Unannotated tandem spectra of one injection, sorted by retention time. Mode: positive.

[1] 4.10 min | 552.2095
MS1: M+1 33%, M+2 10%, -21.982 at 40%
59.0642: 71
70.0431: 71
92.8616: 71
122.1428: 71
125.0928: 71
132.1125: 71
184.0811: 71
197.1215: 71
198.8597: 71
203.1274: 71
213.0605: 71
221.0837: 71
260.2493: 71
319.8213: 71
342.1544: 71
355.0744: 71
387.1324: 71
389.7110: 71
394.0650: 71
394.2017: 71
407.9643: 71
410.0619: 71
419.7201: 71
420.4921: 71
421.0830: 71
470.2092: 214
473.2249: 142
552.2061: 999

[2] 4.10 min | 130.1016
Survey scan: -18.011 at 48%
41.0388: 32
43.0553: 43
68.0498: 22
70.0678: 999
71.0524: 22
103.0595: 22

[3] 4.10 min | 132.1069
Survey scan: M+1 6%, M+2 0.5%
41.0397: 285
43.0553: 557
44.0514: 999
86.0988: 285

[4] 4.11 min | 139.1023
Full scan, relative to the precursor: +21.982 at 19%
42.0351: 36
43.0553: 91
44.0514: 54
52.0199: 36
54.0359: 130
56.9673: 359
81.0451: 999
86.0988: 305
95.0260: 36
110.0745: 36
122.0729: 54
123.0920: 36

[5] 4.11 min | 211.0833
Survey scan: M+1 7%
48.0766: 37
54.9864: 37
56.9651: 999
58.0618: 37
58.9649: 37
65.9630: 37
67.0587: 37
68.9652: 37
71.9591: 37
72.9616: 37
81.0009: 75
81.9981: 112
82.9860: 37
83.9773: 112
84.9616: 37
86.1014: 37
95.0630: 37
98.9775: 75
100.9941: 187
108.0126: 149
109.9949: 75
112.9237: 75
122.0325: 112
124.0481: 112
140.0448: 149
152.0430: 75
158.1191: 385
170.0508: 75

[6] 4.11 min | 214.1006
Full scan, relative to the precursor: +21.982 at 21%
44.0477: 270
56.9630: 539
66.0304: 270
69.0715: 270
70.0349: 135
83.0014: 539
86.0975: 999
94.1131: 135
95.0027: 135
97.0491: 135
98.9761: 270
101.0153: 270
111.0098: 270
112.9237: 405
124.0654: 135
126.0424: 270
127.0305: 135
128.0430: 135
138.1222: 135
140.0398: 270
151.8992: 135
154.0388: 270
154.9367: 270
155.0749: 135
157.0042: 135
167.0749: 135
168.0937: 270
196.0849: 135

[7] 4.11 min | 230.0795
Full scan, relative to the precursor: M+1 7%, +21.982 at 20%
54.9864: 46
56.9662: 190
71.9520: 102
72.9628: 23
82.9835: 23
86.0988: 34
97.0007: 23
98.9775: 999
100.9912: 23
108.0126: 46
110.9787: 34
116.9904: 23
122.0310: 23
124.0450: 57
125.0284: 23
140.0448: 34
152.0412: 23
153.0323: 57
170.0545: 46

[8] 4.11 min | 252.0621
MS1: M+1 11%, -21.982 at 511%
41.0397: 46
43.0175: 46
45.0344: 46
56.9651: 999
71.9520: 46
72.9604: 69
81.9994: 46
82.9796: 46
83.9773: 46
84.9641: 46
96.9993: 46
98.9775: 179
100.9955: 69
108.0156: 173
108.9964: 46
111.0158: 46
122.0325: 179
124.0466: 793
125.0299: 69
128.9926: 152
137.0754: 46
138.0941: 46
138.9973: 46
140.0398: 189
142.0611: 115
151.0879: 46
152.0412: 124
170.0527: 556

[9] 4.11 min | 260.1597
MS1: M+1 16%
43.0175: 26
57.0352: 26
60.0838: 85
84.0443: 26
85.0315: 341
86.1014: 26
98.9775: 999
100.9729: 26
103.0409: 34
124.0450: 26
170.0545: 26

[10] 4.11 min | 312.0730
56.9704: 74
59.9836: 37
72.9628: 37
81.9981: 37
85.0302: 37
98.9817: 233
111.0617: 37
116.9904: 37
122.0325: 37
124.0450: 110
126.0598: 37
140.0431: 147
141.0878: 37
142.0611: 37
152.0447: 74
153.0323: 37
155.0452: 37
156.9690: 37
161.0859: 37
168.9621: 37
170.0563: 999
182.9902: 74
188.0743: 110
198.9826: 448
216.9925: 74
230.0879: 74
252.0532: 74
312.0725: 74

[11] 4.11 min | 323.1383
66.0532: 40
85.0289: 40
86.0988: 40
98.9803: 419
104.9960: 40
123.0125: 40
124.0450: 81
132.1045: 81
170.0545: 162
176.0106: 40
180.0704: 40
188.0762: 81
191.0269: 40
198.9865: 40
199.9889: 40
204.0036: 40
205.0528: 40
206.1208: 40
210.0435: 81
214.9561: 40
223.0187: 40
240.9967: 999
243.2754: 40
246.1774: 40
259.0106: 40
263.0636: 40
282.0443: 40
306.1991: 122

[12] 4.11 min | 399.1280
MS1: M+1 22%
87.9262: 67
98.9803: 201
111.0483: 67
113.0641: 67
116.0756: 67
128.0589: 67
129.0548: 67
136.0637: 67
140.9927: 67
146.1759: 67
152.0690: 67
169.1028: 67
172.1114: 134
172.9421: 67
183.1518: 67
200.9440: 67
208.1981: 134
214.9623: 134
237.9932: 67
240.9989: 134
250.0936: 67
256.9767: 470
268.0286: 201
270.0432: 134
286.0400: 725
298.0308: 134
358.0625: 268
399.1279: 999

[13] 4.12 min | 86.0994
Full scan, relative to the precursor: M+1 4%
41.0424: 999
42.0360: 58
43.0553: 710
44.0505: 407
46.0129: 58
46.9327: 58
47.9442: 58
48.9379: 68
53.0150: 68
55.9577: 58
57.0606: 68
60.0664: 58
63.0577: 58
64.9590: 68
66.0201: 58
68.9500: 58
70.0678: 58
70.9268: 58
72.9916: 58
79.0660: 68
82.9016: 58
83.0296: 58

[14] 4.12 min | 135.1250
40.0286: 47
41.0370: 47
42.0451: 70
43.0535: 137
44.0496: 624
44.9316: 20
45.0551: 492
45.9386: 23
46.0740: 999
47.0473: 20
48.0532: 20
50.0343: 20
54.0442: 20
55.0166: 23
56.0703: 23
57.0670: 23
58.0725: 47
60.0860: 20
63.9492: 20
67.0690: 20
67.8945: 20
72.0903: 47
76.0830: 23
77.0249: 20
87.0980: 23
88.1003: 20
89.1162: 457
91.0517: 23

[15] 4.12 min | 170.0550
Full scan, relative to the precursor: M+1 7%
56.9694: 731
58.0683: 292
59.0609: 146
68.0498: 292
69.0364: 146
70.0655: 439
72.0426: 292
79.9595: 146
81.0451: 146
83.0603: 146
84.0520: 146
84.9628: 146
88.9478: 146
92.0481: 146
93.0594: 292
96.0824: 146
98.9789: 292
99.9123: 146
102.0334: 146
106.0672: 146
108.0112: 146
111.0957: 292
112.1157: 439
115.0573: 146
122.0372: 146
124.0888: 292
125.0944: 146
158.1227: 999

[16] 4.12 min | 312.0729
46.0520: 39
56.9673: 116
71.9615: 39
72.9616: 39
84.9628: 39
98.9789: 116
111.0261: 39
122.0294: 39
124.0513: 78
126.0313: 78
138.9559: 39
141.0044: 39
142.0610: 78
154.1801: 39
154.9384: 78
167.1094: 39
167.9334: 39
170.0545: 999
180.9767: 39
188.0666: 116
188.7823: 39
197.1175: 39
198.9806: 286
201.2589: 39
210.0434: 78
211.0855: 78
230.0751: 78
271.0603: 78

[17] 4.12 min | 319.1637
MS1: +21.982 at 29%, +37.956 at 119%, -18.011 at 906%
58.9573: 333
59.0609: 333
86.1001: 666
98.9775: 666
100.0430: 333
116.9144: 333
124.0466: 333
125.0362: 333
132.1045: 666
140.0481: 333
146.9296: 666
163.0862: 333
167.9261: 666
170.0526: 999
182.0750: 333
188.0627: 666
198.9984: 333
204.0377: 333
222.9893: 333
226.8379: 333
256.9677: 333
260.9616: 333
261.1410: 666
273.7882: 333
276.8242: 333
284.1013: 333
290.1093: 333
301.1590: 333

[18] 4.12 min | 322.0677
48.0756: 250
50.9892: 250
56.9651: 500
83.0513: 250
86.1040: 500
98.9789: 250
101.0590: 250
108.9685: 250
136.0620: 250
147.0181: 250
153.9935: 250
170.0471: 250
176.0535: 250
179.0647: 250
186.0235: 250
189.0334: 250
190.0143: 999
190.8793: 250
198.0400: 250
204.0357: 999
221.0837: 250
239.9963: 250
261.0070: 250
281.9593: 250
286.0281: 250
304.1736: 250
305.2015: 500
316.3648: 250

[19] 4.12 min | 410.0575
86.1014: 58
132.1093: 29
140.1562: 29
149.0323: 29
167.0458: 29
170.0325: 29
174.0101: 29
196.9498: 29
204.0377: 87
214.9581: 145
230.0815: 29
234.0185: 29
236.9406: 29
238.0105: 58
241.9357: 29
242.0538: 29
248.2080: 29
249.9291: 29
252.0577: 87
253.0269: 29
256.2158: 29
256.9767: 58
265.9893: 29
268.0285: 29
279.1111: 29
328.0518: 999
346.0674: 116
369.1135: 87

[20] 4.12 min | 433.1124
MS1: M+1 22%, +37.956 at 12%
57.0723: 120
74.0061: 120
78.9648: 120
89.1255: 120
117.9195: 240
129.1618: 120
135.1064: 120
136.0817: 120
204.0397: 120
244.0256: 240
256.0314: 120
256.9745: 120
259.2187: 120
259.9637: 120
270.0132: 240
277.1213: 120
283.3297: 120
286.0376: 360
301.9839: 120
312.0750: 120
315.0813: 120
318.1621: 120
320.0198: 360
325.1058: 120
328.0442: 480
332.0501: 240
342.0529: 240
433.1068: 999

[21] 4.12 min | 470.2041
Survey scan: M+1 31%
86.1001: 400
99.0852: 200
146.9585: 200
149.9998: 200
163.1580: 200
166.0863: 200
211.1366: 200
222.2680: 200
252.0599: 200
256.9767: 400
261.1751: 200
278.2430: 400
296.9618: 400
312.0824: 200
314.9715: 200
322.9731: 200
328.0569: 999
338.0696: 200
357.1111: 400
369.1000: 400
384.0030: 200
398.1570: 200
410.0618: 400
411.0072: 200
416.4155: 200
429.1296: 400
433.0893: 400
452.1171: 200

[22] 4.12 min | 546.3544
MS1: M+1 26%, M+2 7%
69.0703: 19
84.0817: 138
86.0975: 450
129.1043: 771
146.0688: 19
147.1170: 19
174.0602: 19
197.1767: 19
242.1937: 296
243.1767: 38
260.2062: 717
287.1510: 60
373.2914: 202
397.2405: 19
415.2520: 29
433.2648: 29
434.7345: 19
470.1939: 29
486.0469: 38
500.3629: 19
504.3317: 19
510.3334: 19
528.3383: 38
546.3531: 999

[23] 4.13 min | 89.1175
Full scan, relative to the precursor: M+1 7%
40.9434: 52
42.0296: 52
42.9033: 52
43.0295: 999
44.0524: 61
44.9995: 61
53.0559: 52
54.9166: 52
55.0531: 61
55.8926: 52
56.0145: 52
57.0564: 61
57.9259: 52
59.0393: 52
59.9586: 52
63.0265: 52
63.9447: 52
65.0984: 52
68.9150: 52
70.0161: 52
71.9770: 61
72.0831: 182
72.8800: 61
75.8735: 52
78.9186: 52
79.0885: 52
83.9773: 61
86.0271: 52

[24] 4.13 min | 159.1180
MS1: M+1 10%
42.0342: 282
43.0185: 24
55.0552: 451
57.0564: 46
59.0501: 103
72.0819: 999
96.0824: 31
98.9789: 159
113.1089: 102
115.0573: 166
117.0588: 148
130.0674: 149
132.0851: 172
142.0728: 31
159.1192: 98

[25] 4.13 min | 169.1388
44.0486: 173
54.0359: 173
55.0583: 347
57.0691: 347
71.9508: 520
72.0855: 520
83.0872: 173
91.0544: 347
95.0575: 173
96.0452: 999
98.0499: 347
98.9775: 694
104.0634: 347
113.1149: 173
115.0588: 520
117.0619: 347
117.9805: 149
119.8995: 149
121.0796: 173
130.0722: 347
132.0851: 173
134.0613: 347
141.1396: 173
142.0795: 173
151.0931: 173
153.8087: 173
159.1262: 173
169.1375: 173

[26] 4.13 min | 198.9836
54.9864: 239
56.9673: 95
57.9355: 143
66.9034: 48
71.0867: 48
71.9531: 48
72.0807: 48
82.0515: 48
83.0040: 48
84.0817: 95
85.0393: 48
85.9463: 48
96.0893: 48
96.9965: 48
98.0485: 48
98.9789: 999
99.9868: 48
110.0981: 48
112.0473: 48
116.9494: 143
126.9718: 251
133.8612: 48
138.9559: 95
140.1163: 48
141.0378: 48
144.9584: 273
153.1401: 95
154.0894: 48

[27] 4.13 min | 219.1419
40.9434: 32
55.0552: 127
56.9694: 32
60.0468: 242
71.9591: 32
72.0807: 999
74.0653: 64
86.0962: 318
91.0544: 32
98.9775: 565
99.9825: 64
102.0575: 95
102.9625: 32
116.0635: 32
116.9858: 32
120.0688: 32
128.0510: 95
130.0594: 32
131.0663: 127
132.1045: 64
136.9306: 32
144.9517: 32
145.0938: 32
146.0620: 64
147.0607: 32
148.0629: 64
158.9277: 64
173.1399: 64

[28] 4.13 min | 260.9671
46.0635: 63
57.9719: 63
59.0609: 127
64.9397: 63
84.0843: 127
85.0380: 63
86.1001: 127
92.9537: 63
98.9775: 999
99.9839: 190
101.9567: 63
102.9696: 190
113.0282: 63
126.0929: 63
134.9921: 63
139.0553: 63
140.0248: 63
140.9460: 63
146.0620: 63
147.9380: 63
155.0609: 63
156.8863: 54
157.0623: 63
158.0343: 63
158.9260: 63
171.0511: 63
222.9453: 63
244.0959: 63

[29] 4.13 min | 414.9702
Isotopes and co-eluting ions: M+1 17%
86.1001: 158
98.9775: 158
110.1291: 53
111.9431: 53
119.0899: 53
152.1504: 53
154.0859: 53
157.0976: 158
183.1404: 53
183.9229: 53
185.0988: 105
199.9829: 53
203.9835: 53
206.1450: 53
207.0034: 53
210.0088: 53
213.9476: 53
214.9499: 53
228.0332: 53
231.1807: 105
243.0540: 105
256.9722: 999
270.0594: 158
310.8423: 105
312.0700: 105
328.2326: 105
357.1137: 105
397.1285: 105

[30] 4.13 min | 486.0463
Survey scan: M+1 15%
57.0224: 173
59.0491: 173
73.9360: 173
144.9787: 173
155.0259: 173
163.8643: 173
184.8771: 173
190.0589: 173
198.9528: 173
200.8743: 173
212.9272: 173
214.9643: 345
226.0554: 173
247.7322: 173
256.9722: 518
258.1586: 173
271.8013: 173
278.2008: 173
282.8567: 173
309.1523: 173
312.9371: 518
316.3773: 173
321.1597: 345
328.0442: 999
330.9754: 173
384.9509: 518
401.0506: 345
486.0438: 518

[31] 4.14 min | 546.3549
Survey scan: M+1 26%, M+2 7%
84.0830: 69
86.0988: 263
129.1059: 999
197.1747: 26
242.1937: 251
243.1767: 26
260.2016: 329
287.1534: 47
373.2968: 127
415.2605: 43
433.2677: 58
510.3239: 43
528.3318: 43
546.3531: 910

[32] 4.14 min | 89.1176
42.0214: 68
43.0305: 999
44.0608: 68
44.9967: 68
46.0759: 58
46.9442: 58
47.9899: 58
55.0562: 68
56.0513: 135
56.9885: 68
57.9174: 58
58.0297: 58
62.0906: 58
64.9443: 58
70.8878: 58
71.0785: 58
72.0820: 135
76.8819: 58
80.0639: 58
82.0248: 58
83.8757: 58
83.9787: 58
86.0754: 58

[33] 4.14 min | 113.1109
40.0189: 214
42.0351: 999
43.0314: 500
44.0533: 214
45.0344: 214
50.9511: 214
52.0200: 214
55.0437: 250
56.9694: 250
57.9869: 214
59.0642: 214
59.9053: 214
60.0849: 214
68.0127: 214
69.0096: 214
69.9408: 214
70.0690: 500
72.0760: 250
77.0434: 250
79.0560: 214
80.0601: 250
81.0591: 250
82.0121: 214
83.0872: 214
91.0034: 214
92.9781: 214
95.0603: 214
96.0811: 500

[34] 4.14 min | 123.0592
40.0224: 29
41.0271: 265
42.0351: 970
43.0203: 24
44.0132: 24
45.9263: 24
46.9895: 24
51.0273: 29
52.0291: 24
53.0375: 143
54.8937: 24
56.9641: 29
61.9047: 24
62.0430: 24
67.0461: 29
72.0354: 24
76.9238: 24
78.0359: 446
79.0448: 29
80.0525: 999
82.0554: 57
84.0263: 24
87.0534: 24
87.9473: 24
96.0508: 29
106.0701: 29
108.0623: 29
109.1182: 57

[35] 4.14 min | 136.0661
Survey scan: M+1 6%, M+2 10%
44.0496: 40
45.0599: 40
65.0134: 60
67.0346: 60
77.0434: 40
82.0439: 40
90.1221: 40
91.0584: 40
92.0252: 135
94.0422: 115
109.0566: 99
119.0393: 999
136.0654: 443

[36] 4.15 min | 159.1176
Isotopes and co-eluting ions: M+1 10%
42.0369: 223
55.0562: 470
59.0502: 27
71.9556: 27
72.0808: 999
91.0557: 20
96.0825: 56
98.9776: 180
113.1090: 111
115.0574: 159
117.0619: 231
130.0691: 154
132.0867: 148
140.0548: 20
142.0695: 70

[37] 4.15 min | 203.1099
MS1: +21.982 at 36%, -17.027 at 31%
44.0496: 999
55.0573: 134
70.0667: 67
72.0796: 334
83.0014: 67
86.0636: 267
90.0581: 134
92.0589: 134
95.0397: 67
98.9748: 134
101.0167: 67
101.9554: 67
103.0467: 67
111.0054: 134
113.0014: 67
113.1105: 134
116.0651: 67
117.0650: 134
118.0676: 134
119.0700: 633
120.0766: 267
125.0315: 67
130.0675: 200
132.0496: 134
142.0712: 67
156.0355: 134
157.0483: 539
159.1192: 134

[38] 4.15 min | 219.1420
42.0351: 88
43.0185: 44
44.0505: 44
48.8977: 44
55.0552: 176
56.0492: 44
60.0457: 748
66.0064: 44
69.0738: 44
71.0595: 44
72.0832: 999
74.0605: 88
75.0312: 44
76.9288: 44
84.0405: 44
86.0988: 776
98.9762: 673
101.0111: 44
119.0700: 44
120.0704: 44
127.0463: 44
128.1083: 44
130.0306: 88
131.0599: 88
132.1094: 88
135.0803: 44
145.0820: 88
146.0621: 132

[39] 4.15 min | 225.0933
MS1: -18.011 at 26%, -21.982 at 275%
55.0573: 51
59.0826: 51
60.0435: 51
67.0426: 51
68.9979: 51
70.0702: 102
82.0618: 51
83.0014: 999
83.9748: 51
85.0329: 51
86.1067: 51
96.0825: 152
98.9790: 51
101.0139: 461
101.9525: 254
111.0054: 515
112.0116: 102
119.0270: 51
121.0580: 51
124.0278: 254
129.0741: 51
130.0611: 102
133.0382: 51
135.0689: 51
139.0106: 51
139.1266: 102
142.0410: 102
207.1613: 102

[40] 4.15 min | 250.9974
42.0132: 139
47.0483: 120
48.0133: 120
49.0196: 120
53.0631: 120
59.0491: 139
81.9879: 139
98.9776: 139
101.0111: 279
110.8900: 139
121.9115: 139
142.0393: 139
149.0307: 139
152.0603: 139
153.0254: 139
187.0754: 139
187.7738: 120
189.1031: 120
189.2113: 120
190.0222: 120
191.0095: 120
191.1241: 120
191.8320: 120
192.0325: 139
196.9677: 806
208.1212: 139
223.9811: 999
240.8070: 139

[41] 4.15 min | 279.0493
57.0702: 133
98.9776: 111
149.0256: 999
159.0076: 25
201.0537: 162

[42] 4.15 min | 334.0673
42.9135: 78
44.0514: 391
52.8994: 67
57.9794: 67
86.0610: 668
90.0567: 471
98.9762: 234
114.0541: 999
117.1243: 78
132.1045: 312
147.0915: 78
149.0273: 312
154.1366: 78
156.0706: 78
160.1171: 78
161.1002: 78
173.0642: 78
174.0269: 78
176.0722: 510
176.8601: 78
185.1008: 78
201.0597: 156
209.0142: 78
214.1040: 78
233.0950: 78
257.0918: 78
279.1089: 156
297.2938: 78

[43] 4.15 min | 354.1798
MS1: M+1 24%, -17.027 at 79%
60.0468: 227
70.0690: 151
74.0654: 151
81.0325: 151
90.0567: 151
98.0625: 227
103.0595: 76
115.0544: 76
116.0741: 999
120.0843: 449
127.0654: 151
139.8620: 76
143.0898: 227
145.0567: 76
154.0860: 76
161.0966: 303
166.0936: 379
166.8770: 76
182.0883: 76
187.0697: 76
189.0876: 151
190.0958: 76
197.1136: 76
199.9433: 76
204.0398: 151
205.0931: 76
206.0764: 76
285.9118: 151

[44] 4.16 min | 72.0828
40.9416: 500
41.9140: 428
42.0360: 999
47.0097: 428
51.0163: 500
54.0236: 428
55.0604: 428
55.9567: 428
56.4107: 428
57.0564: 500
61.2221: 428
61.6352: 428
62.1859: 428
63.5498: 428
63.6899: 428
64.0110: 428
64.4413: 428
64.5711: 428
65.0225: 428
65.6894: 428
66.1927: 428
67.3987: 428
67.5072: 428
68.3202: 428
68.5062: 428
69.1533: 428
69.9679: 428
72.0832: 999

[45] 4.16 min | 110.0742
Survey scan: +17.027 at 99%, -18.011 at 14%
42.0379: 428
43.0203: 428
46.9866: 428
49.0796: 428
51.0806: 428
53.0129: 428
56.0503: 999
58.0533: 428
59.0372: 428
62.0408: 428
65.0089: 428
66.0384: 999
66.9207: 428
67.0484: 428
68.0069: 428
71.8972: 428
74.0061: 428
75.0276: 428
80.0513: 428
83.0680: 500
88.8618: 428
90.9740: 428
92.0198: 428
92.9239: 428
93.0486: 428
93.9509: 428
96.1142: 428
102.0334: 428

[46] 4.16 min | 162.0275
40.0287: 285
43.9377: 285
44.0477: 285
45.0354: 285
46.9953: 666
50.0025: 285
58.0694: 999
58.9994: 666
70.0337: 999
72.0868: 333
80.0488: 333
85.0290: 333
86.9944: 333
87.9961: 333
102.0902: 333
106.0846: 285
116.0197: 333
117.0498: 285
117.8463: 285
118.0906: 666
120.0689: 285
121.0673: 285
122.0683: 285
123.0734: 333
125.0300: 333
134.0728: 333
137.9786: 333
144.0530: 333

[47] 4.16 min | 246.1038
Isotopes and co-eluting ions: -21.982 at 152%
57.0352: 55
57.9153: 55
60.0806: 109
67.9826: 109
70.0290: 55
85.0303: 999
86.1015: 55
99.0993: 55
102.0178: 55
103.0068: 164
113.9866: 55
136.0687: 109
142.0343: 55
143.0377: 55
146.0010: 55
154.1331: 55
158.1210: 55
159.1636: 55
173.1197: 47
174.0807: 47
175.0555: 47
175.9511: 47
178.9220: 47
183.0625: 55
190.0202: 55
191.0290: 55
196.1008: 55
207.7787: 55

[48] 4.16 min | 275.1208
40.9479: 90
53.9988: 90
85.0290: 90
86.0962: 90
98.9776: 999
101.0082: 90
102.9697: 181
110.9521: 90
143.0242: 90
145.0787: 90
155.0278: 90
157.0237: 90
169.0956: 181
174.0492: 90
178.0395: 77
178.7923: 77
180.0743: 77
183.0283: 90
184.1499: 77
184.9880: 77
187.0582: 90
187.9318: 77
188.0956: 77
217.1106: 90
234.0294: 90
240.7983: 90
266.0307: 90
275.1201: 762

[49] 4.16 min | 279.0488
41.0397: 21
57.0713: 148
98.9776: 127
110.9788: 28
121.0317: 21
149.0290: 999
159.0023: 34
201.0477: 144

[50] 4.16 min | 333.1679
70.0314: 130
70.9091: 130
98.9748: 304
101.0746: 152
104.1381: 152
105.0176: 152
110.9818: 152
113.9866: 152
130.0707: 304
132.0835: 152
149.0290: 999
159.0997: 304
170.0619: 456
175.0983: 152
177.0022: 152
177.7827: 152
179.9668: 152
186.0063: 152
201.0557: 456
202.0353: 152
214.9583: 152
223.0755: 130
225.7661: 152
232.0898: 152
271.1253: 152
279.1113: 608
299.1091: 152
333.1678: 304

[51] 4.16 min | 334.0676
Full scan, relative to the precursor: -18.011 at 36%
86.0975: 799
90.0554: 599
98.9776: 400
101.0605: 200
110.0613: 200
111.0217: 200
114.0601: 799
132.1126: 400
141.8803: 200
159.0927: 200
161.0913: 200
171.0695: 200
173.0642: 200
175.1169: 200
176.0760: 999
181.8760: 200
202.9292: 200
203.0614: 200
212.0382: 200
214.0978: 400
214.9562: 200
229.0617: 200
232.8913: 200
238.9678: 200
251.9909: 200
263.1504: 400
272.1166: 200
292.7365: 200

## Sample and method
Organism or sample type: Homo sapiens
MS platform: ABI Sciex 6600 TripleTOF
Sample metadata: genotype: wild type; strain: MCF-7; material: breast cancer cells; chromatography: Reversed phase; ACQUITY UPLC BEH Amide (100 x 2.1mm,1.7um)
Title: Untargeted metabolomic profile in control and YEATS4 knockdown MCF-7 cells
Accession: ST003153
